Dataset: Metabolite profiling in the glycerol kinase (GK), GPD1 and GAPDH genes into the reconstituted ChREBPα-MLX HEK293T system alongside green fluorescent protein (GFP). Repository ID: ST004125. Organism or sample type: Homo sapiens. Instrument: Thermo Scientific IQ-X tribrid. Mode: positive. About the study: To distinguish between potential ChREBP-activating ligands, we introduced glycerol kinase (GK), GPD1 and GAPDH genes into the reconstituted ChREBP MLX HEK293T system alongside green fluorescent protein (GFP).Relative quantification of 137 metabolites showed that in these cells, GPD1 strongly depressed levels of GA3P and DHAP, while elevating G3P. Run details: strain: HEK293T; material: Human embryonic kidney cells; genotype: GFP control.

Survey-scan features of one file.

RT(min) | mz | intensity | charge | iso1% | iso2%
1.59 | 700.528 | 1.5e5 | - | - | -
1.59 | 257.102 | 1.2e5 | - | - | -
1.59 | 100.112 | 9.5e4 | - | - | -
1.59 | 239.091 | 8.4e4 | - | - | -
1.59 | 82.053 | 6.1e4 | - | - | -
1.62 | 524.299 | 5.8e5 | - | - | -
1.62 | 526.315 | 5.4e5 | - | - | -
1.62 | 339.290 | 3.7e5 | - | - | -
1.62 | 585.270 | 3.5e5 | - | - | -
1.62 | 149.023 | 3.2e5 | - | - | -
1.62 | 702.543 | 2.9e5 | 1 | 38 | -
1.62 | 341.306 | 2.7e5 | - | - | -
1.62 | 348.184 | 2.6e5 | - | - | -
1.62 | 332.153 | 2.2e5 | - | - | -
1.62 | 223.097 | 1.5e5 | - | - | -
1.62 | 300.144 | 9.9e4 | - | - | -
1.62 | 265.106 | 9.9e4 | - | - | -
1.62 | 172.153 | 9.5e4 | - | - | -
1.64 | 342.239 | 6.4e5 | - | - | -
1.64 | 599.320 | 5.6e5 | - | - | -
1.64 | 258.134 | 5.1e5 | - | - | -
1.64 | 229.107 | 4.3e5 | - | - | -
1.64 | 241.107 | 3.9e5 | - | - | -
1.64 | 211.097 | 3.7e5 | - | - | -
1.64 | 315.134 | 3.4e5 | - | - | -
1.64 | 313.238 | 3.1e5 | - | - | -
1.64 | 313.274 | 1.7e5 | - | - | -
1.64 | 204.123 | 1.6e5 | - | - | -
1.64 | 316.139 | 1.3e5 | - | - | -
1.64 | 146.980 | 9.8e4 | - | - | -
1.64 | 193.086 | 9.6e4 | - | - | -
1.64 | 358.187 | 9.3e4 | - | - | -
1.64 | 190.108 | 9.2e4 | - | - | -
1.64 | 151.097 | 8.3e4 | - | - | -
1.64 | 86.060 | 8.3e4 | - | - | -
1.64 | 141.055 | 7.2e4 | - | - | -
1.67 | 325.201 | 7.0e5 | - | - | -
1.67 | 231.171 | 6.6e5 | - | - | -
1.67 | 271.191 | 5.3e5 | - | - | -
1.67 | 818.606 | 4.8e5 | 1 | 42 | -
